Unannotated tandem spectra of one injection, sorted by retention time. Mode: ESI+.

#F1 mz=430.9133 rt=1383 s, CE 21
|m/z|Abundance|
|:---|:---|
|323.9935|15|
|203.0852|100|
|201.7898|18|
|200.0369|13|
|158.9639|53|
|158.1539|14|
|98.9840|18|

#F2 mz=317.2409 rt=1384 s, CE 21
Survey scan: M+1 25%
|m/z|Abundance|
|:---|:---|
|256.2633|29|
|236.0762|27|
|170.1663|31|
|102.1277|100|

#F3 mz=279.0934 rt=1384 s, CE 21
|m/z|Abundance|
|:---|:---|
|279.0932|56|
|251.0690|11|
|203.0850|48|
|167.0338|29|
|149.0233|100|
|134.9416|8|
|98.9209|8|
|80.9343|9|
|61.9550|7|

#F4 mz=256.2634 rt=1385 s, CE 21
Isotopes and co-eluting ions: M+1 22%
|m/z|Abundance|
|:---|:---|
|256.2634|100|
|194.0092|14|
|166.0853|1|

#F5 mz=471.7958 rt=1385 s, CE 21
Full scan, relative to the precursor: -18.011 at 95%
|m/z|Abundance|
|:---|:---|
|346.7919|19|
|246.1338|15|
|203.0854|100|
|108.9318|18|
|101.9978|16|
|68.0599|15|
|62.9353|15|

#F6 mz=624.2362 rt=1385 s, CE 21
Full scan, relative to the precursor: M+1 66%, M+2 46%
|m/z|Abundance|
|:---|:---|
|624.2363|100|
|363.2417|35|
|295.1034|64|
|221.0845|68|
|202.0888|59|
|196.0495|33|
|134.1595|30|
|117.8959|28|
|104.9125|32|
|96.9830|31|

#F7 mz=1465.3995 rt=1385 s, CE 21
|m/z|Abundance|
|:---|:---|
|1247.3751|92|
|821.0348|100|
|774.8925|82|
|546.1355|91|
|496.6844|87|
|395.6879|82|
|373.3246|81|
|150.0021|87|

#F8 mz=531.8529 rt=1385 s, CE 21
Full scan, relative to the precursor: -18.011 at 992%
|m/z|Abundance|
|:---|:---|
|508.0144|90|
|429.2570|100|
|345.3217|94|
|193.2400|96|
|164.1470|98|
|106.9678|99|

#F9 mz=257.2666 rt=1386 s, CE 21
|m/z|Abundance|
|:---|:---|
|257.2669|100|
|244.9631|6|
|195.0128|8|
|83.9936|6|

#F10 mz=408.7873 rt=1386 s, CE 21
|m/z|Abundance|
|:---|:---|
|408.7870|42|
|376.0410|38|
|363.7901|37|
|318.7927|100|
|227.2161|33|

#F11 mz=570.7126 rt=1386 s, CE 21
|m/z|Abundance|
|:---|:---|
|293.5486|89|
|191.5033|95|
|161.2797|84|
|88.9866|93|
|76.4039|81|
|71.4918|85|
|69.6723|100|
|68.6367|80|
|64.1133|84|

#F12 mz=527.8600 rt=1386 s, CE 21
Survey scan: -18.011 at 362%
|m/z|Abundance|
|:---|:---|
|506.3012|18|
|328.8555|16|
|228.1005|17|
|219.1902|18|
|203.0853|100|
|79.9084|15|

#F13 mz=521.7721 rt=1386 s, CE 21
|m/z|Abundance|
|:---|:---|
|330.8442|100|
|330.3611|77|
|312.9053|96|
|255.0971|81|
|118.0404|76|
|79.0045|82|
|73.9365|79|

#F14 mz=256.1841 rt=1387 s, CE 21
|m/z|Abundance|
|:---|:---|
|256.1841|100|
|229.0802|1|
|203.0857|6|
|194.0093|14|
|179.9117|1|
|124.0556|1|
|99.8861|1|
|98.0232|1|
|53.9202|1|

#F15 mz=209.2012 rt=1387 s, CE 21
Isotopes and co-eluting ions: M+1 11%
|m/z|Abundance|
|:---|:---|
|209.2011|100|
|201.2260|1|
|170.9732|1|
|151.9023|1|
|149.0234|2|
|134.1397|1|
|127.1224|1|
|108.9001|1|
|51.0414|1|

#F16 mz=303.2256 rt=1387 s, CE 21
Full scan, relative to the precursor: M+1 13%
|m/z|Abundance|
|:---|:---|
|205.6362|31|
|201.8877|41|
|127.2480|34|
|102.1278|100|
|87.9141|31|
|74.1528|37|
|63.1582|32|
|57.1421|37|
|51.6243|31|
|50.8524|36|

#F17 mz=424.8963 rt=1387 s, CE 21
|m/z|Abundance|
|:---|:---|
|424.8950|100|
|179.8047|64|
|158.9641|99|
|73.9855|67|

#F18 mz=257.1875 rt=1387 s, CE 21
|m/z|Abundance|
|:---|:---|
|257.1873|100|
|251.8363|7|
|246.2757|8|
|197.1346|9|
|195.0129|8|

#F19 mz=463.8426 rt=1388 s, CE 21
|m/z|Abundance|
|:---|:---|
|422.8045|32|
|259.2120|21|
|119.1322|19|
|74.0965|100|
|64.9816|16|
|62.0552|18|

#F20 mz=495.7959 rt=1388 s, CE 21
|m/z|Abundance|
|:---|:---|
|444.8492|100|
|115.8265|94|
|107.2826|92|
|78.5700|86|
|61.4537|91|
|54.6571|97|

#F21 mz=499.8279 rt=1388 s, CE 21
|m/z|Abundance|
|:---|:---|
|270.2901|82|
|232.8179|85|
|184.1889|79|
|176.8061|97|
|137.1092|100|

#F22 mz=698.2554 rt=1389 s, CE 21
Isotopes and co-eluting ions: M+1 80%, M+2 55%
|m/z|Abundance|
|:---|:---|
|698.2560|100|
|392.8896|17|
|384.1615|18|
|369.1230|21|
|295.1028|36|
|239.0952|32|
|225.0430|17|
|221.0850|27|
|149.0457|17|
|133.9874|16|

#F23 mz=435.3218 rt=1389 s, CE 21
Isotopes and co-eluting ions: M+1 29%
|m/z|Abundance|
|:---|:---|
|316.6674|86|
|288.1273|92|
|220.1416|84|
|196.1471|91|
|98.9437|87|
|82.0032|96|
|72.0226|100|

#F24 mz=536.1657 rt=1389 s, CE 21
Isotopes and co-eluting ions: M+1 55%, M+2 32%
|m/z|Abundance|
|:---|:---|
|536.1655|52|
|404.9735|16|
|348.8301|15|
|343.3062|16|
|323.8675|18|
|321.9174|16|
|299.0609|31|
|281.0509|26|
|203.0850|100|
|59.0130|15|

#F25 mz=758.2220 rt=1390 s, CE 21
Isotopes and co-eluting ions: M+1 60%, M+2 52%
|m/z|Abundance|
|:---|:---|
|758.2220|100|
|503.1067|10|
|429.0886|14|
|415.0361|14|
|359.0274|15|
|355.0703|14|
|341.0186|8|
|299.0612|24|
|281.0506|14|
|203.0849|12|

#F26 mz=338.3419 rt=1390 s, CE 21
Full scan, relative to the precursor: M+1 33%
|m/z|Abundance|
|:---|:---|
|338.3415|100|
|268.1269|9|
|203.0851|51|
|152.0461|9|
|145.0104|10|
|106.1327|11|

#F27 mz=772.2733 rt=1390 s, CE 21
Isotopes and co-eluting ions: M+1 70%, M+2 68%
|m/z|Abundance|
|:---|:---|
|772.2711|94|
|215.9070|81|
|171.6035|93|
|159.7552|79|
|146.4249|78|
|106.5878|74|
|105.1778|78|
|98.2688|82|
|85.8249|100|
|80.8866|79|

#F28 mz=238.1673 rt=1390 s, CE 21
|m/z|Abundance|
|:---|:---|
|238.1671|100|
|132.0889|15|
|131.0854|17|

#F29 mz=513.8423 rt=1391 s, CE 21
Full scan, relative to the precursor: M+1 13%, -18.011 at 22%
|m/z|Abundance|
|:---|:---|
|386.1707|79|
|244.8244|72|
|240.0792|87|
|90.0869|100|
|61.9601|83|

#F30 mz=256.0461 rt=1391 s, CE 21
|m/z|Abundance|
|:---|:---|
|256.0458|100|
|194.0094|59|
|163.8533|5|
|151.8784|5|
|78.9034|5|

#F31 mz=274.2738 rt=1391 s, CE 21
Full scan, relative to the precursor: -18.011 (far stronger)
|m/z|Abundance|
|:---|:---|
|274.2740|100|
|178.9736|12|
|94.9375|12|

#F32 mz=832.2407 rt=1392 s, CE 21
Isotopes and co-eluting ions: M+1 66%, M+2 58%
|m/z|Abundance|
|:---|:---|
|832.2397|100|
|494.8088|6|
|429.0896|10|
|415.0353|9|
|359.0292|8|
|355.0704|48|
|299.0617|19|
|281.0506|8|
|221.0847|17|
|103.8574|7|

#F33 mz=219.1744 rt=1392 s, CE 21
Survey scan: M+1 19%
|m/z|Abundance|
|:---|:---|
|219.1744|100|
|202.0774|36|
|177.0906|7|
|160.0770|6|
|123.9187|8|
|102.0790|7|
|82.9448|7|
|52.9039|6|

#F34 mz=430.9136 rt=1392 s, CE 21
|m/z|Abundance|
|:---|:---|
|266.1162|20|
|202.0780|100|
|196.7753|19|
|171.8632|21|
|158.9643|91|
|98.9840|27|
|59.9585|20|

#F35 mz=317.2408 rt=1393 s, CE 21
|m/z|Abundance|
|:---|:---|
|202.0777|100|
|163.8007|15|
|102.1278|54|
|96.8772|15|

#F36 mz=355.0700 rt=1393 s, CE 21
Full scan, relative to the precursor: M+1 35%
|m/z|Abundance|
|:---|:---|
|355.0693|100|
|285.0089|22|
|212.0426|12|
|202.0776|56|
|104.0854|15|
|88.0392|11|
|79.9682|13|
|56.9778|11|

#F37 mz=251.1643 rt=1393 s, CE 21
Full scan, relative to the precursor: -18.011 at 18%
|m/z|Abundance|
|:---|:---|
|251.1640|100|
|233.0577|19|
|223.0756|23|
|203.0835|20|
|202.0776|83|
|184.1333|17|
|124.1129|16|
|100.9242|17|
|86.9608|15|
|68.9051|15|

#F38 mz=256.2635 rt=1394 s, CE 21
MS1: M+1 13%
|m/z|Abundance|
|:---|:---|
|256.2633|100|
|202.0777|7|
|194.9941|1|
|194.0091|10|
|171.8223|1|
|85.9752|1|
|58.9530|1|

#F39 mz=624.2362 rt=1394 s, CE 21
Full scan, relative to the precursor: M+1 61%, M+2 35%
|m/z|Abundance|
|:---|:---|
|624.2359|42|
|441.8127|16|
|369.1219|18|
|235.8570|17|
|232.1920|16|
|221.0847|39|
|203.0848|19|
|202.0779|100|
|122.1631|17|
|77.9708|15|

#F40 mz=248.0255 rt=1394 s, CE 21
|m/z|Abundance|
|:---|:---|
|248.0254|100|
|203.0818|12|
|202.0779|66|
|174.9731|15|
|166.9131|14|
|61.9240|11|

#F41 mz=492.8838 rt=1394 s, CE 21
|m/z|Abundance|
|:---|:---|
|472.1671|13|
|202.0779|65|
|181.9660|10|
|158.9643|14|
|144.0375|14|
|102.1277|100|

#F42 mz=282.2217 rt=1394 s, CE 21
|m/z|Abundance|
|:---|:---|
|282.2221|100|
|206.0568|14|
|202.0775|86|
|147.8664|14|

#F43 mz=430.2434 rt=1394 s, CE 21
|m/z|Abundance|
|:---|:---|
|430.2426|25|
|304.9356|20|
|245.8455|20|
|203.0851|19|
|202.0783|100|
|158.9642|59|
|98.9844|18|
|54.0789|21|

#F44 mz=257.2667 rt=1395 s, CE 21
|m/z|Abundance|
|:---|:---|
|257.2666|100|
|215.7510|6|
|198.2085|6|
|195.0133|7|
|142.8139|6|
|107.0575|7|
|75.0809|6|
|54.0148|6|

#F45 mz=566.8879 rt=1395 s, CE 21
|m/z|Abundance|
|:---|:---|
|237.8290|14|
|203.0852|100|
|85.1045|13|
|80.9841|14|

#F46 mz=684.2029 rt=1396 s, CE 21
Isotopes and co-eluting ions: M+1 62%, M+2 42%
|m/z|Abundance|
|:---|:---|
|684.2021|100|
|429.0884|38|
|359.0283|34|
|355.0702|27|
|341.0182|12|
|225.0425|6|
|221.0849|8|
|203.0855|25|
|149.0449|6|
|73.0467|7|

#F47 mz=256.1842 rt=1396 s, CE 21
|m/z|Abundance|
|:---|:---|
|256.1841|100|
|203.0854|10|
|196.8019|1|
|194.0092|12|
|174.1059|1|
|149.0499|1|
|132.1618|1|
|70.9601|1|
|67.0336|1|

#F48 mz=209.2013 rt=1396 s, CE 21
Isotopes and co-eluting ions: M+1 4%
|m/z|Abundance|
|:---|:---|
|209.2012|100|
|207.0430|2|
|203.0708|1|
|149.0229|2|
|92.1285|2|

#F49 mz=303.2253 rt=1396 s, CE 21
|m/z|Abundance|
|:---|:---|
|217.7546|15|
|211.1103|16|
|203.0854|100|
|197.8150|15|
|107.9356|14|
|102.1278|55|
|95.0444|16|
|61.9396|13|
|59.9755|13|

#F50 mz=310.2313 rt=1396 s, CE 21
|m/z|Abundance|
|:---|:---|
|310.2313|81|
|207.1858|50|
|203.0858|100|
|125.1073|25|
|113.1520|17|

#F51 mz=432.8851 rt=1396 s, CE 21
|m/z|Abundance|
|:---|:---|
|432.8823|100|
|345.2399|79|
|328.3228|80|
|175.2022|79|
|101.9725|95|
|73.9083|74|

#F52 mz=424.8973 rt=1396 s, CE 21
|m/z|Abundance|
|:---|:---|
|424.8963|33|
|376.6724|15|
|317.6948|13|
|257.0676|17|
|203.0856|100|
|189.1556|13|
|158.9641|38|

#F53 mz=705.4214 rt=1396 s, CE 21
|m/z|Abundance|
|:---|:---|
|666.0160|21|
|300.2492|25|
|243.8748|20|
|234.1455|20|
|225.1125|21|
|203.0852|100|
|183.8532|22|
|123.9850|23|

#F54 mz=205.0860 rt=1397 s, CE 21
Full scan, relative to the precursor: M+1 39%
|m/z|Abundance|
|:---|:---|
|203.0852|100|
|179.9135|19|
|149.0232|43|
|130.9468|19|

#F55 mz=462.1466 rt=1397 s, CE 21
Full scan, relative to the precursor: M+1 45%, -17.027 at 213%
|m/z|Abundance|
|:---|:---|
|446.4646|100|
|414.8374|85|
|399.5490|85|
|295.1703|87|
|285.4760|86|
|172.6503|83|
|158.7695|83|
|128.7437|82|
|83.5765|88|
|77.2626|83|

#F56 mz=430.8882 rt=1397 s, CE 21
|m/z|Abundance|
|:---|:---|
|302.2242|17|
|247.1152|18|
|226.7851|17|
|203.0849|100|
|201.1097|18|
|164.8451|19|
|158.9640|65|

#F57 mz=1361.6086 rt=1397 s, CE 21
|m/z|Abundance|
|:---|:---|
|983.1171|88|
|661.3849|89|
|628.6116|87|
|627.7971|84|
|465.1495|100|
|205.2193|78|

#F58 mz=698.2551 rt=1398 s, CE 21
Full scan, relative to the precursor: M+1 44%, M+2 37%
|m/z|Abundance|
|:---|:---|
|698.2573|95|
|371.4020|17|
|369.1222|38|
|303.1449|17|
|295.1025|21|
|221.0845|24|
|203.0853|100|
|149.0449|21|

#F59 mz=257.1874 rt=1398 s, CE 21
|m/z|Abundance|
|:---|:---|
|257.1877|100|
|198.0042|7|
|196.1086|8|
|195.0124|8|
|129.0684|8|

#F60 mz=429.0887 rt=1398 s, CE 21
|m/z|Abundance|
|:---|:---|
|429.0880|100|
|398.2806|18|
|359.0286|34|
|160.0108|18|
|62.0746|16|

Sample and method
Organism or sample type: Homo sapiens; human cytomegalovirus
MS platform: Thermo Orbitrap Exploris 240
Material: cultured primary fibroblast cells
Strain: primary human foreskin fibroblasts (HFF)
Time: 72 hours post infection
Method: positive mode, reversed phase C18
Treatment: HCMV infection with vehicle (water)
Sample: dna synthesis inhibtor: H20 Time
Title: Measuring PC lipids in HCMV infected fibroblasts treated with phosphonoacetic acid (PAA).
